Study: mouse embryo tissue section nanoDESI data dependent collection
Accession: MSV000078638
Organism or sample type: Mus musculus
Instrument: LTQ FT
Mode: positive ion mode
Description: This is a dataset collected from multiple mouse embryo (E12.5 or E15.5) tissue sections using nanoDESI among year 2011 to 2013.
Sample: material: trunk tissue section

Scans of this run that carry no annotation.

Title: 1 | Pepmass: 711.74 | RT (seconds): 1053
m/z | intensity
:--- | :---
653.452 | 100
651.415 | 80
586.069 | 68
642.852 | 62
626.876 | 61
625.767 | 58
667.273 | 57
652.378 | 55
584.986 | 55
664.069 | 55
665.001 | 54
669.482 | 53
548.198 | 51
564.057 | 50
549.105 | 48
643.963 | 48
678.246 | 48
547.120 | 46
641.854 | 44
583.916 | 43
694.011 | 42
627.913 | 41
END

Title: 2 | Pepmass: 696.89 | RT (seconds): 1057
m/z | intensity
:--- | :---
637.421 | 100
612.055 | 74
413.392 | 63
649.986 | 56
678.743 | 54
627.861 | 51
635.297 | 44
636.255 | 41
650.917 | 36
550.147 | 36
652.628 | 34
677.692 | 33
610.857 | 31
549.071 | 29
665.636 | 28
571.254 | 27
649.151 | 27
609.355 | 27
673.327 | 27
568.021 | 26
612.996 | 26
570.136 | 26
END

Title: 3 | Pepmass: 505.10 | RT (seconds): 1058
m/z | intensity
:--- | :---
377.070 | 100
358.048 | 79
407.116 | 72
487.197 | 71
443.331 | 65
461.271 | 58
486.158 | 46
437.010 | 44
447.379 | 43
429.278 | 35
393.119 | 34
357.160 | 33
379.051 | 27
360.886 | 26
445.149 | 25
487.941 | 23
225.972 | 22
436.065 | 22
419.913 | 22
430.060 | 21
444.221 | 21
462.295 | 21
END

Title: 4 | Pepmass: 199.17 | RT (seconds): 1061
m/z | intensity
:--- | :---
154.084 | 100
181.049 | 49
155.111 | 32
138.036 | 31
138.951 | 28
166.974 | 28
180.076 | 20
152.904 | 14
169.090 | 9
156.150 | 8
182.132 | 7
162.139 | 7
136.914 | 6
61.973 | 6
157.051 | 5
114.120 | 5
167.947 | 4
69.012 | 4
140.072 | 4
170.119 | 4
157.969 | 4
96.888 | 3
END

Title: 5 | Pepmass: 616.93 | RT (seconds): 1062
m/z | intensity
:--- | :---
557.242 | 100
558.299 | 34
543.266 | 7
598.218 | 7
559.284 | 7
599.388 | 4
571.098 | 3
END

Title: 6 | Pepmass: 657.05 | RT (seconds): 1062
m/z | intensity
:--- | :---
531.033 | 100
638.573 | 54
597.268 | 49
610.997 | 45
406.158 | 37
551.041 | 34
589.035 | 30
612.107 | 29
532.205 | 28
536.850 | 28
581.120 | 25
589.956 | 25
375.216 | 24
634.034 | 24
569.490 | 23
515.233 | 23
538.233 | 22
613.589 | 21
573.077 | 21
572.060 | 20
619.438 | 20
582.163 | 19
END

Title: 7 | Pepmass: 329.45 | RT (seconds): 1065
m/z | intensity
:--- | :---
268.257 | 100
197.080 | 78
312.165 | 75
232.009 | 72
200.988 | 66
269.163 | 57
311.096 | 51
216.150 | 50
313.124 | 49
271.072 | 40
297.214 | 39
183.073 | 38
296.123 | 37
217.164 | 37
201.896 | 36
180.842 | 36
231.101 | 32
260.964 | 32
286.007 | 26
246.107 | 25
261.935 | 24
229.231 | 22
END

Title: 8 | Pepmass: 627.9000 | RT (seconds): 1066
m/z | intensity
:--- | :---
567.032 | 100
609.279 | 96
581.149 | 95
553.988 | 92
610.054 | 79
569.573 | 78
515.115 | 65
583.400 | 59
595.313 | 57
565.779 | 55
568.027 | 55
525.699 | 48
582.505 | 42
608.609 | 41
521.602 | 40
513.907 | 40
552.265 | 39
539.339 | 39
545.635 | 37
584.388 | 36
537.117 | 35
568.827 | 35
END

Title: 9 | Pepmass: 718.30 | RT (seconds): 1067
m/z | intensity
:--- | :---
657.393 | 100
659.366 | 57
699.230 | 36
700.103 | 33
658.428 | 31
632.856 | 28
670.864 | 27
671.885 | 24
571.123 | 24
700.937 | 21
643.643 | 19
685.239 | 19
581.133 | 18
698.432 | 16
672.794 | 16
577.308 | 15
649.006 | 15
570.006 | 15
686.233 | 14
576.155 | 13
656.240 | 12
311.359 | 12
END

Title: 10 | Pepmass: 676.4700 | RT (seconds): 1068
m/z | intensity
:--- | :---
617.361 | 100
657.353 | 79
658.254 | 63
659.234 | 62
393.202 | 45
616.415 | 42
629.065 | 42
630.021 | 40
602.183 | 33
563.028 | 32
608.122 | 31
607.033 | 30
551.163 | 29
585.271 | 29
588.315 | 29
530.068 | 28
529.134 | 28
609.134 | 28
613.094 | 27
645.219 | 25
561.940 | 25
601.143 | 25
END

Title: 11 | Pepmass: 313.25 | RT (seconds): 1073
m/z | intensity
:--- | :---
294.308 | 100
281.153 | 90
245.925 | 88
181.018 | 53
253.019 | 45
213.999 | 44
200.026 | 39
245.055 | 37
295.133 | 36
284.086 | 34
265.977 | 33
201.023 | 31
254.051 | 29
216.021 | 25
182.100 | 23
165.889 | 22
229.968 | 22
243.885 | 22
267.192 | 20
254.864 | 19
164.858 | 18
268.189 | 15
END

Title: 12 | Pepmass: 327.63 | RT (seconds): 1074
m/z | intensity
:--- | :---
180.965 | 100
295.135 | 88
308.932 | 72
230.036 | 70
186.156 | 54
310.149 | 53
269.056 | 49
294.071 | 49
283.196 | 41
208.114 | 36
207.130 | 35
260.065 | 35
216.092 | 30
258.867 | 29
215.222 | 28
190.923 | 22
291.126 | 22
267.088 | 22
233.075 | 18
281.105 | 18
297.108 | 18
296.202 | 18
END

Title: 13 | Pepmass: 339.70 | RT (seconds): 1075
m/z | intensity
:--- | :---
322.068 | 100
321.013 | 77
271.009 | 38
192.012 | 35
280.102 | 26
281.168 | 26
294.964 | 13
303.202 | 11
307.261 | 10
191.124 | 9
219.162 | 8
208.028 | 7
200.113 | 7
279.234 | 6
237.100 | 6
193.035 | 6
256.274 | 5
253.235 | 4
292.719 | 4
169.936 | 4
214.013 | 4
268.104 | 4
END

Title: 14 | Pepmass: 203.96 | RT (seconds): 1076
m/z | intensity
:--- | :---
134.975 | 100
85.028 | 87
145.033 | 64
135.940 | 62
172.083 | 46
115.937 | 43
141.046 | 38
88.021 | 31
120.925 | 31
171.082 | 26
175.058 | 23
119.119 | 18
159.952 | 17
76.888 | 17
186.095 | 16
161.037 | 16
184.972 | 15
130.174 | 14
114.112 | 8
156.965 | 7
162.191 | 6
145.930 | 5
END

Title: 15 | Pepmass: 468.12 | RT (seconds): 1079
m/z | intensity
:--- | :---
435.213 | 100
393.193 | 67
449.166 | 31
408.038 | 29
355.123 | 28
409.297 | 21
450.011 | 21
399.144 | 21
407.210 | 15
356.114 | 12
394.214 | 11
378.063 | 10
371.123 | 10
370.018 | 10
321.038 | 10
411.478 | 9
451.006 | 9
406.236 | 9
350.025 | 8
437.360 | 8
424.028 | 8
392.043 | 7
END

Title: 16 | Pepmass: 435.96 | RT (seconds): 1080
m/z | intensity
:--- | :---
375.906 | 100
377.226 | 31
417.215 | 25
403.229 | 22
294.233 | 13
366.968 | 13
323.044 | 11
418.206 | 10
361.152 | 9
324.008 | 8
288.946 | 7
346.055 | 7
360.129 | 7
390.147 | 6
347.276 | 6
391.260 | 6
389.254 | 6
407.174 | 6
321.252 | 6
280.203 | 5
310.263 | 5
419.236 | 5
END

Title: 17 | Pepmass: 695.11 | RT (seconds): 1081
m/z | intensity
:--- | :---
635.202 | 100
677.540 | 92
616.213 | 91
634.016 | 84
693.578 | 81
548.045 | 78
661.482 | 68
676.508 | 65
549.135 | 63
626.186 | 61
627.152 | 58
547.263 | 56
648.793 | 55
582.175 | 55
566.192 | 52
567.100 | 50
569.083 | 50
596.055 | 50
568.178 | 49
663.353 | 49
647.874 | 45
621.469 | 42
END

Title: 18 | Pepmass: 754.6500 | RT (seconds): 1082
m/z | intensity
:--- | :---
695.323 | 100
694.146 | 79
721.544 | 47
735.667 | 46
680.370 | 27
693.003 | 20
710.556 | 20
725.368 | 19
671.036 | 16
626.057 | 16
607.995 | 15
570.495 | 14
679.073 | 14
629.186 | 14
696.520 | 13
709.645 | 12
687.328 | 11
657.792 | 11
681.326 | 10
365.753 | 10
717.675 | 10
583.894 | 10
END

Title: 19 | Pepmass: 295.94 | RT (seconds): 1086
m/z | intensity
:--- | :---
170.068 | 100
237.054 | 78
277.096 | 35
104.105 | 27
249.023 | 22
263.115 | 18
235.109 | 14
207.095 | 11
252.175 | 10
200.066 | 7
221.221 | 7
149.895 | 6
267.135 | 6
180.896 | 5
238.151 | 5
233.020 | 5
122.944 | 5
197.149 | 5
278.123 | 5
228.057 | 4
251.194 | 4
211.037 | 4
END

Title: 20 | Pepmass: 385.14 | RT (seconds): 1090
m/z | intensity
:--- | :---
349.072 | 100
321.025 | 62
367.085 | 34
350.164 | 25
368.015 | 18
322.049 | 16
287.123 | 14
366.028 | 11
273.123 | 8
222.119 | 7
368.895 | 6
292.776 | 5
326.076 | 5
208.065 | 4
193.115 | 4
316.285 | 3
END

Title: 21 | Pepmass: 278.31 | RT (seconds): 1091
m/z | intensity
:--- | :---
180.935 | 100
201.126 | 24
219.184 | 20
177.100 | 19
250.933 | 19
221.074 | 16
203.083 | 14
264.086 | 14
147.109 | 13
231.234 | 13
175.132 | 11
160.003 | 11
232.269 | 9
134.851 | 9
179.033 | 8
173.016 | 8
183.895 | 8
250.035 | 7
261.315 | 7
80.897 | 6
167.959 | 6
273.146 | 5
END

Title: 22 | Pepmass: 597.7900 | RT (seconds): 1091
m/z | intensity
:--- | :---
435.269 | 100
277.058 | 87
346.182 | 51
409.333 | 30
471.052 | 29
358.013 | 27
579.278 | 26
580.203 | 24
436.287 | 24
550.174 | 22
538.035 | 20
551.193 | 19
509.396 | 17
564.537 | 17
278.123 | 15
453.289 | 14
539.150 | 13
534.043 | 13
553.345 | 12
552.286 | 12
537.069 | 12
472.141 | 12
END

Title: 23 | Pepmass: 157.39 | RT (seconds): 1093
m/z | intensity
:--- | :---
128.832 | 100
110.068 | 50
115.098 | 43
110.905 | 17
150.166 | 16
139.130 | 16
112.982 | 12
140.068 | 11
94.927 | 10
98.051 | 10
68.977 | 5
END

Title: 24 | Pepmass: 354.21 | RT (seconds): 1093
m/z | intensity
:--- | :---
206.047 | 100
207.177 | 16
208.141 | 13
335.294 | 10
147.016 | 9
170.008 | 7
295.205 | 7
321.195 | 6
293.107 | 6
336.301 | 5
337.070 | 3
186.035 | 3
END

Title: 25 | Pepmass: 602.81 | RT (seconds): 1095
m/z | intensity
:--- | :---
574.203 | 100
528.116 | 91
498.246 | 43
477.192 | 34
543.501 | 34
559.256 | 26
482.121 | 22
530.248 | 22
584.400 | 21
575.189 | 19
484.298 | 18
542.889 | 17
529.257 | 16
352.189 | 16
583.437 | 15
455.107 | 15
430.122 | 14
384.256 | 14
305.229 | 14
308.175 | 11
534.232 | 10
556.258 | 10
END

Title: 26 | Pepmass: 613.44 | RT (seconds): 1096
m/z | intensity
:--- | :---
555.311 | 100
331.296 | 51
330.103 | 42
466.178 | 31
544.155 | 29
528.552 | 25
567.235 | 21
595.278 | 21
501.094 | 19
305.287 | 19
581.401 | 19
544.939 | 18
580.383 | 17
465.224 | 16
431.344 | 16
569.490 | 16
489.569 | 15
502.068 | 15
500.260 | 15
553.420 | 14
554.437 | 13
476.201 | 13
END

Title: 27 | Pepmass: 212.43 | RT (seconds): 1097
m/z | intensity
:--- | :---
196.101 | 100
167.052 | 99
194.140 | 89
153.085 | 85
195.216 | 70
116.080 | 61
136.075 | 46
136.966 | 44
137.975 | 44
179.927 | 42
179.185 | 37
129.036 | 35
139.106 | 29
155.987 | 27
141.090 | 27
109.056 | 23
109.888 | 23
99.018 | 19
166.183 | 19
126.116 | 15
99.970 | 13
154.976 | 13
END

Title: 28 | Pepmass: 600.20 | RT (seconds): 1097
m/z | intensity
:--- | :---
541.516 | 100
453.007 | 95
581.310 | 85
567.322 | 83
553.128 | 80
554.234 | 76
437.446 | 64
530.902 | 58
436.502 | 57
581.986 | 52
539.310 | 52
452.075 | 46
557.329 | 42
555.420 | 39
458.135 | 37
474.197 | 36
582.875 | 36
537.761 | 35
454.184 | 35
314.821 | 35
501.550 | 34
279.085 | 33
END

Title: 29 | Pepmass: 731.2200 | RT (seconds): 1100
m/z | intensity
:--- | :---
671.570 | 100
670.531 | 62
585.156 | 58
712.354 | 56
583.318 | 51
583.987 | 43
645.507 | 43
672.817 | 38
599.207 | 38
684.886 | 34
606.094 | 33
568.969 | 32
711.653 | 31
657.248 | 30
641.378 | 30
656.207 | 29
713.527 | 29
673.470 | 29
662.891 | 29
663.981 | 28
616.066 | 26
562.373 | 23
END

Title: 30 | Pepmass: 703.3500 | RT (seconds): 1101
m/z | intensity
:--- | :---
645.398 | 100
643.467 | 88
656.994 | 59
633.966 | 58
655.918 | 56
617.932 | 56
642.657 | 56
670.352 | 52
644.344 | 51
556.168 | 44
634.936 | 44
658.035 | 41
555.094 | 41
618.894 | 37
540.118 | 36
566.884 | 34
576.035 | 34
684.579 | 30
635.911 | 30
557.113 | 27
539.190 | 27
672.352 | 26
END

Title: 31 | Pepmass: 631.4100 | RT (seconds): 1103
m/z | intensity
:--- | :---
571.240 | 100
562.047 | 73
546.064 | 64
584.976 | 56
612.454 | 48
563.025 | 46
583.979 | 41
546.911 | 36
573.442 | 35
587.307 | 33
518.043 | 30
572.181 | 29
493.993 | 27
495.066 | 26
485.148 | 26
613.385 | 25
519.005 | 25
586.299 | 22
503.173 | 21
504.046 | 21
556.254 | 20
570.023 | 19
END

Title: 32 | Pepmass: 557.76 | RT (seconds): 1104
m/z | intensity
:--- | :---
409.104 | 100
528.249 | 87
498.120 | 85
499.285 | 80
512.098 | 70
489.012 | 69
490.048 | 68
410.000 | 56
393.107 | 56
473.997 | 51
539.211 | 50
387.130 | 48
394.034 | 47
530.251 | 47
511.047 | 45
473.042 | 44
411.029 | 42
421.021 | 41
429.984 | 36
497.074 | 36
540.217 | 35
429.020 | 33
END

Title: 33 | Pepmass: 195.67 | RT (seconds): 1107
m/z | intensity
:--- | :---
152.118 | 100
120.953 | 41
179.035 | 37
163.003 | 30
135.935 | 20
167.149 | 18
72.032 | 14
138.138 | 12
160.921 | 12
163.950 | 11
147.862 | 11
148.922 | 10
183.028 | 8
177.208 | 7
112.872 | 5
68.922 | 4
END

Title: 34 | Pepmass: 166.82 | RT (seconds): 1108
m/z | intensity
:--- | :---
120.091 | 100
134.912 | 85
136.958 | 21
121.105 | 18
148.939 | 17
136.044 | 16
69.080 | 15
151.011 | 14
130.896 | 13
125.099 | 12
70.890 | 12
150.038 | 10
138.864 | 9
94.988 | 9
118.021 | 8
85.025 | 8
108.986 | 5
END

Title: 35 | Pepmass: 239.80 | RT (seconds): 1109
m/z | intensity
:--- | :---
221.813 | 100
180.982 | 30
197.002 | 28
194.141 | 27
221.106 | 21
127.030 | 15
179.125 | 14
207.101 | 9
167.013 | 8
155.121 | 8
113.115 | 7
161.082 | 7
94.907 | 6
123.063 | 5
171.088 | 5
164.855 | 4
107.961 | 3
END

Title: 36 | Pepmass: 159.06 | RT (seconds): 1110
m/z | intensity
:--- | :---
89.007 | 100
90.928 | 95
130.068 | 28
141.117 | 14
71.950 | 12
115.099 | 6
83.994 | 5
69.927 | 3
END

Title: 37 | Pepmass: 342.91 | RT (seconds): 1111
m/z | intensity
:--- | :---
310.141 | 100
230.015 | 46
245.937 | 15
194.975 | 13
197.066 | 12
325.159 | 11
185.842 | 11
283.181 | 10
324.138 | 9
273.972 | 8
267.889 | 8
299.965 | 6
164.911 | 6
170.039 | 6
231.030 | 6
254.967 | 6
201.959 | 6
214.089 | 5
282.224 | 5
189.053 | 4
207.147 | 4
269.790 | 4
END

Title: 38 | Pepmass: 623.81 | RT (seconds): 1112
m/z | intensity
:--- | :---
563.225 | 100
576.941 | 100
538.933 | 97
555.109 | 88
373.958 | 87
578.164 | 65
591.470 | 64
499.189 | 58
605.995 | 58
539.936 | 57
564.403 | 44
565.328 | 41
605.231 | 40
477.243 | 39
579.344 | 36
590.385 | 34
554.483 | 33
604.339 | 32
588.269 | 31
547.674 | 30
498.258 | 29
526.380 | 29
END

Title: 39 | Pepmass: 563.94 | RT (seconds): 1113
m/z | intensity
:--- | :---
504.296 | 100
545.445 | 60
505.415 | 57
503.391 | 47
546.264 | 32
544.784 | 29
374.141 | 21
490.362 | 19
281.318 | 17
531.517 | 15
501.461 | 14
491.330 | 14
487.306 | 14
533.111 | 13
530.619 | 12
478.814 | 12
519.201 | 12
429.376 | 11
417.212 | 10
437.183 | 8
485.544 | 8
516.596 | 8
END

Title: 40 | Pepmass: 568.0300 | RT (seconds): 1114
m/z | intensity
:--- | :---
548.942 | 100
535.547 | 58
482.329 | 41
403.940 | 40
507.343 | 39
430.895 | 28
377.186 | 27
549.780 | 26
453.747 | 26
374.278 | 23
439.002 | 22
476.998 | 20
550.758 | 20
378.163 | 19
534.533 | 19
522.600 | 19
523.603 | 19
405.137 | 19
419.778 | 18
484.164 | 18
465.421 | 17
491.470 | 17
END

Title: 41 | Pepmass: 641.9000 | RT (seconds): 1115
m/z | intensity
:--- | :---
595.725 | 100
624.389 | 96
283.269 | 92
583.449 | 91
594.775 | 81
516.275 | 80
596.824 | 71
623.447 | 61
622.463 | 59
359.363 | 56
599.415 | 50
609.478 | 50
515.459 | 48
581.488 | 46
390.122 | 45
557.200 | 43
610.551 | 43
558.144 | 43
572.757 | 40
565.073 | 37
582.773 | 36
391.226 | 36
END

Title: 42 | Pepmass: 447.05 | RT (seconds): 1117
m/z | intensity
:--- | :---
305.189 | 100
419.172 | 45
411.268 | 37
418.276 | 27
306.160 | 26
163.995 | 24
397.152 | 20
430.132 | 19
400.353 | 17
363.301 | 16
403.232 | 16
253.225 | 15
389.452 | 14
213.206 | 14
385.396 | 13
323.017 | 13
314.371 | 13
412.209 | 13
428.329 | 12
375.004 | 12
259.223 | 10
429.100 | 10
END

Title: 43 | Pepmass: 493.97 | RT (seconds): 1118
m/z | intensity
:--- | :---
368.095 | 100
475.259 | 32
321.125 | 28
476.236 | 22
461.233 | 21
435.276 | 16
433.332 | 10
381.284 | 10
369.082 | 9
462.404 | 8
374.012 | 7
365.269 | 7
448.207 | 6
393.204 | 5
447.186 | 5
436.383 | 5
419.342 | 5
450.250 | 5
382.392 | 5
421.493 | 4
346.995 | 4
322.176 | 4
END

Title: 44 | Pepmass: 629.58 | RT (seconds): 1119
m/z | intensity
:--- | :---
569.077 | 100
585.361 | 98
482.189 | 96
611.511 | 92
610.397 | 89
505.322 | 46
347.132 | 45
600.344 | 45
345.918 | 42
487.249 | 36
582.296 | 35
597.430 | 35
596.403 | 30
378.129 | 29
503.146 | 27
554.248 | 27
570.235 | 26
481.283 | 25
584.212 | 20
571.598 | 20
567.462 | 19
592.397 | 17
END

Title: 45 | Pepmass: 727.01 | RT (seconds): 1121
m/z | intensity
:--- | :---
699.246 | 100
700.272 | 70
653.158 | 67
602.359 | 34
477.130 | 25
580.191 | 25
654.164 | 24
601.686 | 23
624.257 | 20
667.441 | 20
623.166 | 19
666.152 | 15
655.217 | 14
609.327 | 14
710.281 | 13
581.201 | 12
563.197 | 12
709.321 | 10
641.297 | 10
579.094 | 10
509.098 | 9
556.284 | 9
END

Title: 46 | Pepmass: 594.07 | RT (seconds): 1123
m/z | intensity
:--- | :---
561.155 | 100
519.208 | 76
547.238 | 46
447.117 | 41
185.939 | 36
446.058 | 31
562.262 | 29
575.296 | 24
447.976 | 21
565.249 | 20
521.178 | 19
533.091 | 18
495.282 | 17
576.314 | 15
563.241 | 14
435.076 | 13
549.243 | 13
546.359 | 13
535.217 | 12
343.255 | 11
520.216 | 11
461.226 | 11
END

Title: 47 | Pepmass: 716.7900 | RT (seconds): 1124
m/z | intensity
:--- | :---
308.180 | 100
685.267 | 62
467.194 | 55
569.101 | 50
591.092 | 47
568.156 | 45
643.219 | 40
657.410 | 40
570.107 | 36
584.084 | 33
699.293 | 25
698.172 | 21
697.215 | 21
656.231 | 20
590.333 | 20
655.333 | 18
589.565 | 16
671.396 | 16
571.081 | 14
616.714 | 13
642.245 | 13
588.235 | 13
END

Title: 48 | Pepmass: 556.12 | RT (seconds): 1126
m/z | intensity
:--- | :---
527.223 | 100
528.206 | 29
451.291 | 14
430.067 | 7
305.257 | 6
529.286 | 4
483.250 | 3
452.342 | 3
END

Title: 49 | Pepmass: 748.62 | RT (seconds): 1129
m/z | intensity
:--- | :---
729.701 | 100
704.627 | 85
688.287 | 59
600.992 | 44
715.409 | 40
606.467 | 35
730.551 | 33
600.122 | 31
689.453 | 30
687.172 | 28
703.861 | 23
649.800 | 21
615.059 | 20
674.544 | 20
672.155 | 19
585.432 | 18
701.633 | 18
558.191 | 16
675.618 | 16
480.976 | 16
463.284 | 16
739.813 | 16
END

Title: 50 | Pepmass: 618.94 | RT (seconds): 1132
m/z | intensity
:--- | :---
493.087 | 100
368.075 | 45
559.330 | 20
494.129 | 19
600.198 | 17
558.277 | 16
590.277 | 16
471.037 | 15
477.146 | 14
512.975 | 12
521.071 | 9
617.410 | 8
543.217 | 8
601.454 | 8
599.233 | 7
544.315 | 7
557.539 | 7
572.201 | 7
573.357 | 7
472.149 | 6
455.131 | 6
498.134 | 6
END

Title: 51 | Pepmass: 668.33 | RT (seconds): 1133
m/z | intensity
:--- | :---
543.174 | 100
641.209 | 99
385.441 | 88
386.303 | 84
622.059 | 69
599.860 | 66
521.130 | 65
305.252 | 65
544.171 | 60
623.238 | 55
563.172 | 55
542.019 | 49
608.150 | 49
521.974 | 48
650.333 | 46
651.148 | 38
595.486 | 36
625.155 | 35
637.335 | 34
570.842 | 33
525.260 | 33
569.921 | 28
END

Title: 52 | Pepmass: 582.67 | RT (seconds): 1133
m/z | intensity
:--- | :---
261.137 | 100
391.197 | 65
523.034 | 62
262.224 | 61
343.243 | 60
456.182 | 58
535.411 | 52
331.156 | 43
564.238 | 40
536.278 | 38
342.250 | 36
330.088 | 30
563.491 | 29
565.200 | 29
566.393 | 26
436.087 | 25
549.385 | 25
476.826 | 24
435.068 | 23
470.137 | 23
457.106 | 23
537.198 | 22
END

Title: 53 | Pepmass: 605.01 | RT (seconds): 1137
m/z | intensity
:--- | :---
576.413 | 100
545.524 | 81
536.046 | 78
558.067 | 68
586.734 | 65
585.566 | 42
530.333 | 38
537.024 | 37
457.112 | 34
544.707 | 32
546.645 | 30
517.688 | 29
508.142 | 27
437.397 | 27
560.097 | 26
499.177 | 26
493.221 | 26
472.211 | 26
498.401 | 26
575.734 | 25
489.047 | 24
572.232 | 24
END

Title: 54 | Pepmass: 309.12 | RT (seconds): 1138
m/z | intensity
:--- | :---
262.139 | 100
280.167 | 95
137.067 | 40
234.225 | 23
180.929 | 19
263.153 | 17
236.220 | 15
290.200 | 15
291.248 | 10
196.898 | 10
281.343 | 10
242.052 | 8
190.181 | 8
213.207 | 6
222.117 | 6
278.823 | 6
195.128 | 6
249.112 | 5
164.972 | 4
251.210 | 4
165.967 | 4
186.064 | 4
END

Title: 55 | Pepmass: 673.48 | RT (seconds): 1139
m/z | intensity
:--- | :---
390.143 | 100
389.163 | 76
613.357 | 66
614.386 | 23
605.071 | 20
391.138 | 19
305.149 | 17
615.520 | 16
641.536 | 16
655.627 | 15
640.289 | 14
629.749 | 13
626.104 | 13
654.656 | 13
612.720 | 12
526.993 | 11
627.146 | 10
587.913 | 10
604.125 | 10
311.377 | 10
630.806 | 10
656.672 | 10
END

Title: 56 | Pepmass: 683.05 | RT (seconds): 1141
m/z | intensity
:--- | :---
653.234 | 100
654.289 | 22
655.310 | 17
577.301 | 9
609.283 | 6
623.374 | 5
625.336 | 5
512.331 | 4
637.384 | 4
430.202 | 3
431.234 | 3
END

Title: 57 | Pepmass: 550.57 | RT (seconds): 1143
m/z | intensity
:--- | :---
533.108 | 100
487.079 | 66
503.247 | 44
505.229 | 34
459.169 | 27
534.177 | 25
504.467 | 20
488.135 | 18
501.166 | 17
473.126 | 11
457.220 | 11
506.157 | 9
460.143 | 7
458.417 | 6
502.141 | 6
413.131 | 5
489.329 | 5
461.299 | 5
531.442 | 4
431.228 | 4
348.241 | 4
474.260 | 3
END

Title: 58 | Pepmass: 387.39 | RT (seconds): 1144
m/z | intensity
:--- | :---
205.133 | 100
358.116 | 74
369.175 | 53
359.135 | 38
255.059 | 26
370.218 | 25
239.983 | 24
200.076 | 22
188.148 | 15
352.152 | 15
355.324 | 14
327.079 | 14
341.417 | 13
328.063 | 12
368.232 | 12
351.213 | 12
329.083 | 11
360.320 | 11
197.007 | 11
319.295 | 9
122.139 | 9
343.368 | 9
END

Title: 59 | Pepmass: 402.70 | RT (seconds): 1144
m/z | intensity
:--- | :---
283.279 | 100
358.165 | 39
326.092 | 34
385.068 | 26
343.266 | 17
374.235 | 16
384.289 | 16
345.361 | 15
312.091 | 10
370.221 | 10
277.154 | 10
331.393 | 9
359.238 | 9
371.221 | 9
275.206 | 9
304.232 | 8
341.383 | 7
357.260 | 7
375.445 | 7
327.088 | 6
340.704 | 6
333.943 | 6
END

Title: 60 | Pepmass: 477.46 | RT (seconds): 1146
m/z | intensity
:--- | :---
449.184 | 100
403.221 | 87
373.114 | 64
459.355 | 60
352.126 | 53
445.278 | 47
419.408 | 45
357.115 | 23
418.372 | 23
417.297 | 22
415.326 | 22
458.322 | 20
433.329 | 19
305.315 | 19
405.273 | 19
431.404 | 18
359.224 | 18
444.212 | 16
389.404 | 16
387.247 | 15
329.273 | 13
321.289 | 12
END
